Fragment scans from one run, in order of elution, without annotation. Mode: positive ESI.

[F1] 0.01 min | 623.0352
- 331.9554; 9
- 351.9615; 6
- 393.9716; 15
- 413.9760; 10
- 415.9721; 12
- 455.9884; 14
- 457.9833; 4
- 475.9942; 17
- 477.9906; 32
- 478.9916; 4
- 540.0072; 92
- 541.0082; 12
- 558.0175; 26
- 623.0328; 100

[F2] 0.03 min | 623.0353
- 331.9532; 8
- 351.9593; 6
- 393.9720; 14
- 413.9779; 10
- 415.9708; 9
- 455.9886; 15
- 457.9841; 5
- 475.9953; 15
- 477.9894; 33
- 540.0064; 83
- 541.0113; 8
- 558.0157; 25
- 623.0327; 100

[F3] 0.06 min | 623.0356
- 289.9444; 4
- 331.9540; 6
- 351.9603; 6
- 393.9702; 16
- 413.9786; 9
- 415.9715; 10
- 455.9871; 16
- 457.9853; 6
- 475.9949; 18
- 477.9897; 29
- 540.0056; 86
- 541.0082; 9
- 558.0172; 26
- 623.0308; 100

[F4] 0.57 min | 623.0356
- 289.9436; 4
- 331.9538; 7
- 351.9594; 6
- 393.9697; 15
- 413.9759; 8
- 415.9718; 9
- 455.9896; 15
- 475.9940; 15
- 477.9892; 35
- 540.0056; 85
- 541.0081; 9
- 558.0181; 27
- 623.0323; 100

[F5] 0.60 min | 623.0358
- 125.9915; 5
- 331.9540; 8
- 351.9583; 6
- 393.9714; 16
- 413.9777; 10
- 415.9734; 13
- 455.9865; 14
- 457.9834; 5
- 475.9935; 18
- 477.9904; 31
- 540.0060; 89
- 541.0104; 10
- 558.0169; 29
- 623.0321; 100

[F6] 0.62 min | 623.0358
- 289.9444; 5
- 331.9558; 9
- 351.9619; 6
- 393.9709; 16
- 413.9766; 10
- 415.9728; 12
- 455.9872; 15
- 457.9843; 4
- 475.9948; 16
- 477.9888; 33
- 540.0062; 91
- 541.0078; 9
- 558.0174; 31
- 623.0319; 100

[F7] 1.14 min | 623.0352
- 289.9442; 5
- 331.9525; 8
- 351.9621; 7
- 393.9711; 14
- 413.9792; 10
- 415.9745; 14
- 455.9872; 19
- 457.9830; 6
- 475.9933; 19
- 477.9896; 37
- 540.0066; 99
- 541.0075; 12
- 558.0174; 32
- 623.0328; 100

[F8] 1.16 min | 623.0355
- 331.9530; 7
- 351.9589; 7
- 353.9591; 4
- 393.9713; 13
- 413.9785; 8
- 415.9729; 9
- 455.9887; 14
- 475.9945; 13
- 477.9899; 30
- 540.0057; 87
- 541.0101; 9
- 558.0167; 23
- 623.0319; 100

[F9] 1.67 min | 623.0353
- 331.9533; 7
- 351.9603; 5
- 373.9658; 5
- 393.9710; 16
- 413.9771; 10
- 415.9752; 10
- 455.9880; 16
- 475.9952; 16
- 477.9907; 31
- 540.0067; 89
- 541.0106; 9
- 558.0161; 26
- 559.0211; 5
- 623.0311; 100

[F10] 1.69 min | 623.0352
- 331.9542; 6
- 351.9592; 4
- 353.9553; 4
- 393.9719; 13
- 413.9775; 9
- 415.9747; 12
- 455.9869; 16
- 457.9839; 4
- 475.9927; 15
- 477.9889; 34
- 540.0064; 85
- 541.0101; 9
- 558.0161; 24
- 623.0325; 100

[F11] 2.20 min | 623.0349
- 289.9460; 5
- 331.9561; 9
- 351.9585; 5
- 393.9695; 16
- 413.9764; 11
- 415.9744; 10
- 455.9869; 18
- 457.9850; 5
- 475.9953; 19
- 477.9898; 39
- 540.0061; 91
- 541.0059; 11
- 558.0155; 24
- 623.0324; 100

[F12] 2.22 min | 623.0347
- 289.9438; 5
- 331.9530; 6
- 351.9640; 5
- 353.9553; 4
- 393.9702; 15
- 413.9778; 11
- 415.9733; 11
- 455.9869; 15
- 475.9932; 17
- 477.9902; 34
- 540.0062; 89
- 541.0082; 10
- 558.0167; 26
- 623.0320; 100

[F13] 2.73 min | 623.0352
- 289.9456; 4
- 331.9545; 7
- 351.9615; 6
- 393.9718; 19
- 413.9764; 11
- 415.9747; 9
- 455.9858; 15
- 457.9837; 6
- 475.9952; 21
- 477.9901; 32
- 540.0068; 93
- 541.0114; 12
- 558.0162; 29
- 623.0316; 100

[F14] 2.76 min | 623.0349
- 331.9544; 8
- 351.9625; 5
- 393.9713; 14
- 413.9777; 11
- 415.9718; 10
- 455.9883; 15
- 457.9834; 5
- 475.9944; 17
- 477.9896; 32
- 478.9863; 5
- 540.0067; 84
- 541.0101; 9
- 558.0150; 22
- 623.0323; 100

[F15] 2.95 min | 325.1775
- 82.0642; 16
- 101.0597; 10
- 107.0580; 19
- 110.0729; 16
- 142.0711; 9
- 161.1099; 11
- 189.1024; 16
- 192.0946; 9
- 207.1130; 100
- 220.1197; 27
- 277.1549; 9
- 280.1640; 22
- 281.1701; 11
- 325.1773; 38

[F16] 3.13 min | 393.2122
- 84.0448; 8
- 84.0820; 13
- 86.0945; 7
- 105.0706; 6
- 112.1116; 6
- 226.0654; 5
- 246.9213; 6
- 274.1428; 5
- 312.2219; 5
- 393.2107; 100

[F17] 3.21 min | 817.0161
- 221.0198; 5
- 238.9873; 4
- 240.9899; 2
- 416.9974; 2
- 417.9891; 3
- 419.0041; 100
- 420.0089; 10
- 421.0008; 82
- 422.0049; 11
- 423.0030; 15
- 424.0072; 4
- 474.9388; 3

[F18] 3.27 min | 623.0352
- 289.9434; 6
- 331.9548; 5
- 351.9604; 4
- 393.9709; 16
- 413.9753; 7
- 415.9745; 13
- 455.9867; 14
- 457.9854; 5
- 475.9947; 17
- 477.9911; 32
- 540.0067; 83
- 541.0071; 8
- 558.0176; 24
- 623.0328; 100

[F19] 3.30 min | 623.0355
- 331.9559; 6
- 351.9610; 6
- 353.9546; 5
- 393.9693; 15
- 413.9754; 11
- 415.9738; 10
- 455.9888; 16
- 475.9942; 17
- 477.9898; 36
- 540.0057; 87
- 541.0109; 11
- 558.0153; 26
- 623.0319; 100

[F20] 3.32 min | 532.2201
- 86.0960; 9
- 136.0771; 8
- 143.0326; 10
- 266.0888; 7
- 275.1053; 7
- 276.0928; 7
- 297.1239; 6
- 342.1048; 6
- 348.0239; 7
- 349.0608; 7
- 383.1064; 7
- 473.1423; 100
- 474.1467; 29
- 475.1477; 8

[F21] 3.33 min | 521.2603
- 120.0807; 6
- 338.1782; 5
- 521.2552; 100

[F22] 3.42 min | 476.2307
- 84.0808; 4
- 129.1017; 3
- 136.0792; 3
- 145.0275; 5
- 177.0553; 15
- 193.0593; 2
- 206.0572; 2
- 221.0806; 100
- 222.0851; 14
- 223.0919; 4
- 381.0951; 2

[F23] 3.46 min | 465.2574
- 70.0652; 16
- 156.0484; 100
- 173.0754; 49
- 201.0691; 24
- 215.1196; 53
- 243.1125; 25
- 257.1432; 21
- 260.1392; 76
- 261.1445; 24
- 280.1671; 13
- 302.1605; 54
- 319.1838; 12
- 413.7491; 12
- 428.2847; 15

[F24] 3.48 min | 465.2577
- 70.0652; 21
- 156.0475; 100
- 173.0748; 44
- 201.0697; 35
- 215.1180; 46
- 243.1133; 24
- 260.1395; 72
- 261.1447; 13
- 298.1204; 10
- 298.1753; 17
- 302.1622; 44
- 319.1909; 11
- 413.7477; 11
- 428.2843; 15

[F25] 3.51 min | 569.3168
- 86.0966; 1
- 284.1004; 1
- 569.3137; 100

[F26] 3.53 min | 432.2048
- 84.0818; 7
- 104.0534; 4
- 123.0447; 12
- 163.0405; 12
- 207.0658; 100
- 208.0663; 8
- 346.0204; 5
- 432.2075; 5

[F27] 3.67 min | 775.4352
- 322.1974; 3
- 775.4286; 100

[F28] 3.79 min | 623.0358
- 331.9532; 9
- 351.9596; 4
- 393.9696; 15
- 413.9783; 11
- 415.9727; 13
- 455.9884; 19
- 457.9829; 6
- 475.9929; 16
- 477.9887; 34
- 478.9935; 5
- 540.0065; 88
- 541.0084; 9
- 558.0157; 30
- 623.0322; 100

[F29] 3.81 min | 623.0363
- 289.9428; 4
- 331.9546; 8
- 351.9616; 7
- 393.9698; 13
- 413.9799; 9
- 415.9749; 13
- 455.9896; 15
- 457.9832; 7
- 475.9950; 21
- 477.9890; 37
- 540.0065; 94
- 541.0101; 10
- 558.0162; 33
- 623.0318; 100

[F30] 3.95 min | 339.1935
- 86.0610; 4
- 124.0749; 9
- 133.1039; 4
- 136.0762; 58
- 137.0803; 5
- 157.0207; 4
- 164.0704; 100
- 165.0733; 9
- 180.1027; 6
- 182.0799; 10
- 224.1404; 5
- 321.2233; 5

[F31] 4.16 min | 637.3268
- 329.1476; 3
- 343.1655; 35
- 344.1735; 100
- 345.1767; 21
- 346.1758; 4
- 468.2480; 2
- 469.2558; 20
- 470.2623; 8
- 512.2394; 13
- 513.2414; 6
- 637.3235; 39

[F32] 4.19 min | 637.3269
- 180.1029; 3
- 271.1418; 3
- 329.1557; 3
- 343.1676; 43
- 344.1725; 100
- 345.1767; 21
- 346.1773; 7
- 396.2344; 3
- 468.2591; 4
- 469.2583; 16
- 470.2692; 8
- 512.2349; 21
- 513.2432; 8
- 637.3249; 32

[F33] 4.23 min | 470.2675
- 110.0715; 32
- 126.0921; 17
- 152.0695; 16
- 156.0779; 35
- 157.0784; 6
- 166.0868; 28
- 272.1545; 6
- 285.1640; 24
- 303.1632; 7
- 344.1742; 27
- 345.1823; 100
- 346.1827; 32
- 468.3102; 30
- 470.2645; 38

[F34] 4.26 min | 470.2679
- 83.0879; 5
- 110.0720; 9
- 126.0906; 8
- 156.0731; 8
- 166.0849; 9
- 178.0845; 3
- 180.1041; 19
- 286.1546; 3
- 327.1673; 4
- 344.1723; 10
- 345.1804; 100
- 346.1854; 21
- 468.3085; 8
- 470.2692; 21

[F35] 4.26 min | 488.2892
- 156.0751; 7
- 178.0972; 37
- 179.0991; 5
- 180.1009; 5
- 191.0646; 7
- 194.0861; 5
- 196.1083; 100
- 197.1116; 14
- 215.1427; 6
- 360.1414; 10
- 361.1443; 7
- 474.3635; 5

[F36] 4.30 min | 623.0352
- 331.9529; 8
- 351.9594; 6
- 353.9544; 5
- 393.9707; 15
- 413.9773; 13
- 415.9738; 11
- 455.9871; 13
- 475.9937; 18
- 477.9891; 29
- 540.0060; 87
- 541.0104; 12
- 558.0173; 29
- 559.0210; 5
- 623.0322; 100

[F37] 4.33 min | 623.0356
- 289.9431; 5
- 331.9520; 6
- 353.9539; 5
- 393.9724; 18
- 413.9766; 9
- 415.9729; 14
- 455.9875; 16
- 457.9851; 6
- 475.9933; 17
- 477.9885; 36
- 540.0057; 85
- 541.0082; 9
- 558.0149; 28
- 623.0332; 100

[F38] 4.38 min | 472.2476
- 93.0703; 6
- 124.0749; 8
- 168.0667; 9
- 179.0950; 5
- 180.1018; 100
- 181.1038; 9
- 303.1737; 20
- 347.1600; 24
- 470.2196; 5

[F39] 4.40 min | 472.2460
- 83.0889; 3
- 124.0783; 5
- 150.0575; 5
- 166.0863; 4
- 168.0618; 7
- 168.1030; 4
- 180.1011; 100
- 181.1056; 16
- 239.0572; 4
- 267.1135; 4
- 300.3080; 4
- 303.1741; 6
- 347.1584; 20
- 409.1899; 3

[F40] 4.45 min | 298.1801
- 83.0866; 46
- 124.0760; 10
- 126.0916; 100
- 152.0707; 11
- 160.0768; 6
- 166.0851; 16
- 178.0867; 10
- 180.1024; 15
- 181.1020; 6
- 205.0979; 6
- 271.1497; 7
- 272.1556; 17
- 285.1590; 34
- 286.1660; 11

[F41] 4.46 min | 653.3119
- 180.1012; 8
- 202.0829; 11
- 203.0832; 6
- 315.1635; 12
- 327.1682; 15
- 367.1637; 12
- 470.2645; 8
- 492.2453; 36
- 595.3487; 10
- 617.3287; 100
- 618.3320; 36
- 619.3367; 9
- 633.2935; 9
- 634.2925; 8

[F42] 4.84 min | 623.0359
- 331.9550; 6
- 351.9593; 6
- 373.9648; 5
- 393.9702; 14
- 413.9763; 12
- 415.9752; 9
- 455.9889; 19
- 457.9875; 5
- 475.9934; 19
- 477.9893; 36
- 540.0062; 84
- 541.0081; 9
- 558.0179; 31
- 623.0328; 100

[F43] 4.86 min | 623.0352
- 331.9532; 7
- 351.9618; 7
- 393.9701; 11
- 395.9674; 4
- 413.9783; 11
- 415.9729; 12
- 455.9872; 16
- 475.9926; 18
- 477.9893; 34
- 478.9906; 5
- 540.0063; 100
- 541.0081; 12
- 558.0184; 26
- 623.0332; 93

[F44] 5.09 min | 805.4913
- 148.1129; 9
- 180.1011; 71
- 181.0817; 4
- 209.1285; 33
- 210.1341; 5
- 237.1071; 5
- 305.1861; 54
- 306.1898; 16
- 388.2155; 7
- 501.2999; 25
- 502.3158; 10
- 513.3079; 100
- 514.3123; 28
- 515.3135; 9

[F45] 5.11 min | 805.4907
- 148.1112; 8
- 165.1368; 7
- 180.1022; 45
- 181.1084; 5
- 209.1291; 25
- 293.1845; 8
- 305.1868; 53
- 306.1860; 7
- 388.2260; 5
- 420.8328; 5
- 501.3113; 20
- 502.3076; 9
- 513.3101; 100
- 514.3090; 40

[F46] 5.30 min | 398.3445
- 98.0974; 4
- 126.1281; 2
- 152.0682; 1
- 230.1321; 1
- 289.1522; 2
- 290.1583; 2
- 398.3408; 100

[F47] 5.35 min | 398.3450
- 123.0850; 6
- 396.3149; 5
- 398.3430; 100

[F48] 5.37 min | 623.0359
- 289.9413; 6
- 331.9552; 10
- 351.9587; 11
- 393.9694; 25
- 413.9794; 11
- 415.9730; 14
- 455.9872; 18
- 457.9801; 8
- 475.9940; 20
- 477.9922; 32
- 540.0076; 98
- 541.0075; 10
- 558.0159; 24
- 623.0312; 100

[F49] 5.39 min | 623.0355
- 331.9528; 9
- 351.9616; 8
- 393.9704; 16
- 413.9759; 11
- 415.9741; 11
- 455.9879; 18
- 457.9894; 6
- 475.9929; 21
- 477.9898; 35
- 540.0051; 100
- 541.0076; 11
- 558.0158; 31
- 559.0176; 4
- 623.0312; 92

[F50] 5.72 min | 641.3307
- 224.0650; 63
- 225.0686; 7
- 315.1669; 28
- 335.1385; 9
- 337.1481; 100
- 338.1524; 20
- 349.1506; 13
- 349.2154; 5
- 355.1613; 10
- 621.3285; 19
- 639.3093; 6
- 641.3246; 31

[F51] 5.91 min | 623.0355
- 331.9534; 7
- 351.9588; 6
- 353.9536; 5
- 393.9705; 12
- 413.9772; 8
- 415.9743; 10
- 455.9871; 14
- 475.9947; 16
- 477.9874; 33
- 478.9964; 4
- 540.0067; 81
- 541.0084; 12
- 558.0170; 31
- 623.0315; 100

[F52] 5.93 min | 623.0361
- 331.9550; 10
- 351.9618; 4
- 393.9728; 12
- 413.9775; 11
- 415.9749; 9
- 455.9885; 13
- 457.9879; 4
- 475.9934; 16
- 477.9903; 27
- 540.0065; 80
- 541.0083; 9
- 558.0179; 24
- 623.0298; 100

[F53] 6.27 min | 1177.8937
- 357.2809; 100
- 358.2837; 22
- 359.2816; 6
- 375.2912; 62
- 376.2886; 7
- 393.2996; 4
- 767.5742; 13
- 768.5922; 6
- 785.5901; 70
- 786.5952; 42
- 787.6066; 14
- 788.6068; 6

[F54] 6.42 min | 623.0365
- 331.9532; 8
- 351.9590; 7
- 393.9725; 12
- 413.9775; 12
- 415.9728; 13
- 455.9864; 9
- 475.9925; 17
- 477.9886; 33
- 478.9919; 4
- 540.0065; 83
- 541.0084; 7
- 558.0144; 30
- 559.0240; 5
- 623.0314; 100

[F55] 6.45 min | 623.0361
- 331.9555; 7
- 351.9606; 5
- 393.9692; 18
- 413.9769; 14
- 415.9721; 11
- 455.9888; 15
- 457.9844; 5
- 475.9952; 19
- 477.9904; 47
- 478.9855; 7
- 540.0060; 96
- 541.0064; 16
- 558.0163; 35
- 623.0342; 100

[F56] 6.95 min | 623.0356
- 331.9525; 9
- 333.9481; 5
- 353.9538; 5
- 393.9694; 13
- 413.9738; 11
- 415.9718; 15
- 455.9891; 18
- 457.9845; 6
- 475.9930; 20
- 477.9892; 38
- 540.0060; 84
- 541.0092; 11
- 558.0154; 27
- 623.0311; 100

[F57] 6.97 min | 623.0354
- 125.9913; 6
- 289.9444; 7
- 331.9548; 8
- 351.9603; 5
- 393.9707; 16
- 413.9754; 11
- 415.9703; 11
- 455.9883; 14
- 475.9955; 18
- 477.9879; 34
- 540.0071; 84
- 541.0088; 7
- 558.0167; 25
- 623.0319; 100

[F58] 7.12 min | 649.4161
- 166.0538; 5
- 179.0630; 6
- 209.0835; 7
- 237.1068; 7
- 375.2134; 6
- 419.1906; 6
- 649.4156; 100

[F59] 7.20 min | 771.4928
- 226.9531; 5
- 261.1163; 5
- 267.1156; 6
- 771.4875; 100

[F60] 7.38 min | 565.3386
- 181.0841; 6
- 237.1120; 6
- 324.2836; 5
- 357.2021; 5
- 562.3948; 17
- 563.3544; 5
- 565.3360; 100

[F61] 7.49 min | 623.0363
- 331.9538; 6
- 351.9613; 7
- 393.9717; 17
- 395.9676; 4
- 413.9762; 11
- 415.9761; 9
- 455.9899; 12
- 475.9914; 15
- 477.9892; 35
- 478.9798; 6
- 540.0059; 79
- 541.0078; 11
- 558.0160; 24
- 623.0336; 100

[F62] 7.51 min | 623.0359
- 329.9579; 5
- 331.9521; 5
- 351.9644; 6
- 393.9711; 16
- 413.9783; 9
- 415.9755; 7
- 455.9898; 11
- 475.9953; 14
- 477.9914; 30
- 478.9897; 5
- 540.0063; 78
- 541.0073; 7
- 558.0193; 26
- 623.0327; 100

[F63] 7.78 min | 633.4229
- 158.9653; 10
- 197.0841; 5
- 226.9521; 8
- 251.1252; 5
- 253.1068; 5
- 347.1442; 5
- 633.4166; 100

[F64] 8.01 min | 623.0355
- 289.9440; 6
- 331.9550; 6
- 351.9582; 7
- 393.9713; 22
- 413.9726; 14
- 415.9732; 10
- 455.9865; 19
- 475.9958; 17
- 477.9901; 29
- 478.9945; 5
- 540.0050; 80
- 541.0097; 8
- 558.0179; 32
- 623.0330; 100

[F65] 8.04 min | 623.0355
- 331.9538; 5
- 351.9622; 6
- 393.9707; 15
- 413.9806; 13
- 415.9730; 9
- 455.9853; 13
- 457.9827; 5
- 475.9955; 17
- 477.9887; 27
- 478.9850; 5
- 540.0070; 86
- 541.0071; 8
- 558.0162; 34
- 623.0326; 100

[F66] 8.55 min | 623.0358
- 269.9401; 6
- 289.9407; 6
- 331.9564; 10
- 393.9712; 16
- 413.9803; 8
- 415.9751; 13
- 455.9896; 15
- 475.9936; 16
- 477.9911; 26
- 478.9909; 6
- 540.0056; 96
- 541.0062; 9
- 558.0177; 29
- 623.0322; 100

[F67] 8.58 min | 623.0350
- 351.9586; 4
- 353.9577; 6
- 393.9716; 20
- 413.9760; 8
- 415.9746; 13
- 455.9848; 14
- 457.9821; 5
- 475.9980; 17
- 477.9908; 31
- 540.0069; 89
- 541.0111; 10
- 558.0125; 23
- 559.0197; 5
- 623.0303; 100

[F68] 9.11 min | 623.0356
- 331.9565; 11
- 352.9431; 8
- 393.9703; 17
- 395.9626; 5
- 413.9738; 12
- 415.9706; 12
- 455.9873; 15
- 475.9939; 15
- 477.9891; 42
- 478.9943; 6
- 540.0077; 100
- 541.0110; 12
- 558.0151; 35
- 623.0339; 86

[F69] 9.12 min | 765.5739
- 123.0424; 10
- 226.9563; 18
- 237.1092; 12
- 293.1309; 6
- 355.2620; 36
- 356.2675; 11
- 357.2803; 100
- 358.2856; 18
- 373.2759; 16
- 397.1858; 6
- 399.1994; 6
- 409.1835; 6
- 729.5573; 14
- 730.5607; 9

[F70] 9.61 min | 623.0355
- 123.0412; 6
- 137.0571; 5
- 331.9567; 4
- 393.9734; 11
- 413.9788; 6
- 415.9695; 13
- 455.9854; 10
- 475.9937; 12
- 477.9897; 22
- 540.0062; 70
- 541.0085; 5
- 558.0172; 21
- 620.4576; 4
- 623.0326; 100

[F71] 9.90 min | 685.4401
- 123.0425; 11
- 181.0831; 11
- 235.1351; 4
- 237.1134; 13
- 251.1240; 10
- 252.8768; 5
- 311.1469; 5
- 323.1783; 5
- 341.1546; 7
- 351.1789; 8
- 367.1675; 6
- 382.1898; 5
- 683.5934; 7
- 685.4344; 100

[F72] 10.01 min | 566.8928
- 123.0420; 7
- 158.9674; 10
- 197.0771; 9
- 221.1124; 10
- 226.9529; 100
- 237.1117; 12
- 293.1384; 7
- 351.1795; 7
- 352.7997; 6
- 362.8487; 7
- 564.2646; 8
- 565.2592; 7
- 565.3185; 9
- 565.3616; 8

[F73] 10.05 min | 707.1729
- 83.0578; 4
- 158.9637; 4
- 177.1659; 4
- 181.0852; 6
- 200.9522; 30
- 210.0792; 4
- 221.1115; 4
- 226.9518; 5
- 293.1428; 7
- 325.1672; 5
- 368.8896; 4
- 404.9127; 5
- 705.3801; 6
- 707.1684; 100

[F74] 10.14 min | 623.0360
- 90.9783; 8
- 123.0415; 8
- 226.9486; 9
- 331.9513; 9
- 353.9562; 8
- 393.9712; 12
- 413.9789; 14
- 415.9752; 9
- 455.9879; 8
- 475.9920; 22
- 477.9920; 47
- 540.0058; 97
- 558.0117; 27
- 623.0325; 100

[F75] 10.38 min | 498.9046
- 90.9766; 18
- 123.0413; 20
- 137.0583; 18
- 158.9634; 33
- 181.0808; 9
- 193.0810; 10
- 197.0785; 8
- 226.9520; 100
- 237.1143; 8
- 251.1245; 8
- 253.1031; 12
- 311.1489; 7
- 367.1699; 7
- 497.2328; 20

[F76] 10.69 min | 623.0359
- 90.9771; 12
- 123.0418; 13
- 158.9640; 11
- 193.0862; 15
- 200.9516; 21
- 216.9246; 18
- 226.9516; 33
- 331.9544; 11
- 413.9732; 14
- 475.9929; 15
- 477.9845; 27
- 540.0059; 72
- 558.0200; 20
- 623.0312; 100

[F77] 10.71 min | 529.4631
- 64.9770; 6
- 90.9758; 31
- 137.0571; 7
- 158.9632; 38
- 190.9257; 6
- 200.9526; 25
- 211.0979; 8
- 226.9533; 14
- 238.1097; 6
- 265.1382; 7
- 271.1170; 7
- 277.1363; 8
- 527.4345; 15
- 529.4620; 100

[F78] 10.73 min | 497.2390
- 90.9763; 100
- 121.0618; 13
- 123.0408; 31
- 132.9901; 11
- 158.9643; 80
- 179.0695; 12
- 221.1126; 12
- 226.9502; 22
- 235.1322; 10
- 237.1103; 24
- 251.1253; 11
- 295.1622; 11
- 336.7991; 16
- 369.1798; 11

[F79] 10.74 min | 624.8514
- 80.9478; 3
- 123.0401; 3
- 158.9626; 3
- 209.0838; 2
- 216.9232; 3
- 226.9514; 6
- 237.1097; 2
- 475.9983; 4
- 477.9878; 6
- 540.0068; 13
- 558.0169; 3
- 622.0296; 100
- 623.0303; 18

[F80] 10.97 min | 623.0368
- 90.9757; 15
- 158.9638; 27
- 197.0804; 13
- 200.9527; 26
- 216.9219; 44
- 226.9525; 76
- 393.9799; 14
- 455.9823; 34
- 475.9946; 16
- 477.9890; 34
- 540.0077; 100
- 540.9969; 15
- 558.0148; 26
- 623.0309; 99

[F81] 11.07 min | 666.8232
- 158.9624; 6
- 226.9517; 100
- 237.1165; 10
- 263.1295; 7
- 263.1701; 7
- 311.1409; 9
- 326.9027; 11
- 336.9285; 6
- 362.9313; 17
- 404.9136; 7
- 448.1176; 6
- 597.3043; 7
- 663.3332; 7
- 663.4573; 9

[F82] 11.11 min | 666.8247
- 90.9754; 7
- 158.9658; 9
- 181.0822; 11
- 200.9499; 10
- 226.9516; 100
- 251.1299; 7
- 295.1280; 6
- 309.1658; 6
- 362.9216; 33
- 404.9108; 6
- 409.2253; 7
- 462.8845; 6
- 663.2975; 6
- 663.4646; 9

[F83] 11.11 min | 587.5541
- 123.0428; 14
- 158.9644; 29
- 179.0652; 9
- 195.0967; 12
- 197.0799; 7
- 200.9529; 10
- 211.0938; 8
- 216.9241; 33
- 226.9564; 21
- 239.0897; 10
- 283.1163; 8
- 325.1545; 10
- 585.4633; 10
- 587.5471; 100

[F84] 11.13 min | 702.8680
- 90.9770; 11
- 123.0409; 7
- 158.9640; 15
- 195.1050; 7
- 200.9494; 6
- 209.0788; 6
- 216.9220; 7
- 226.9516; 100
- 237.1058; 6
- 362.9287; 26
- 430.9113; 13
- 699.5993; 6
- 700.4243; 8
- 700.5735; 8

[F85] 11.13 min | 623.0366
- 90.9780; 21
- 158.9649; 38
- 177.0907; 16
- 216.9210; 47
- 226.9521; 41
- 393.9731; 25
- 413.9850; 16
- 415.9727; 22
- 455.9917; 21
- 475.9917; 19
- 477.9833; 47
- 540.0040; 100
- 558.0206; 49
- 623.0340; 96

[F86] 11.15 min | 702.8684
- 90.9777; 16
- 123.0431; 9
- 137.0561; 12
- 158.9643; 24
- 197.0767; 8
- 200.9518; 15
- 226.9516; 100
- 227.9556; 7
- 263.1232; 7
- 294.9377; 8
- 362.9218; 18
- 430.9120; 11
- 699.4096; 9
- 699.5803; 11

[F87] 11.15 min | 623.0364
- 90.9760; 18
- 123.0427; 17
- 158.9662; 21
- 197.0790; 12
- 216.9223; 46
- 218.9178; 12
- 226.9503; 55
- 455.9879; 14
- 475.9945; 14
- 477.9815; 19
- 540.0055; 100
- 541.0059; 12
- 558.0190; 19
- 623.0306; 95

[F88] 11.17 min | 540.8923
- 123.0408; 6
- 195.1020; 7
- 200.9513; 100
- 216.9247; 7
- 226.9521; 10
- 237.1076; 9
- 253.1074; 7
- 267.1225; 6
- 282.2736; 9
- 295.1488; 6
- 307.1497; 7
- 336.9261; 42
- 539.2069; 6
- 539.2814; 15

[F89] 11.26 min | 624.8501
- 90.9749; 3
- 123.0402; 3
- 158.9642; 4
- 200.9517; 4
- 216.9224; 7
- 226.9530; 6
- 393.9704; 3
- 455.9862; 4
- 475.9870; 4
- 477.9859; 5
- 540.0052; 13
- 558.0169; 4
- 622.0277; 100
- 623.0340; 17

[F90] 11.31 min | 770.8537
- 123.0417; 12
- 158.9634; 20
- 200.9526; 18
- 216.9226; 13
- 226.9511; 100
- 227.9565; 7
- 237.1124; 9
- 294.9378; 13
- 295.1535; 7
- 300.9738; 8
- 362.9264; 30
- 429.2083; 8
- 430.9129; 26
- 768.6509; 9

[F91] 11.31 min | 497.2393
- 83.0614; 9
- 90.9769; 100
- 123.0401; 14
- 158.9653; 51
- 163.0002; 9
- 193.0821; 7
- 197.0768; 9
- 205.0860; 9
- 209.0805; 18
- 226.9527; 62
- 251.1244; 10
- 263.1241; 8
- 295.1513; 7
- 336.8046; 8

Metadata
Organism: Homo sapiens
MS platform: maXis
Study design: Stool and serum metabolomes of patients with inflammatory bowel disease (Crohn's disease, ulcerative colitis) and healthy controls were profiled by untargeted LC-MS/MS. The design compares disease groups and sample types to find molecular signatures of Crohn's disease location and severity.
Preparation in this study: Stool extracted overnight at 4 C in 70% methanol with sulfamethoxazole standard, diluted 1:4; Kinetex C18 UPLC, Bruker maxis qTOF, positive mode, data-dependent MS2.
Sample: material: feces; clinical group: Crohn's disease
Data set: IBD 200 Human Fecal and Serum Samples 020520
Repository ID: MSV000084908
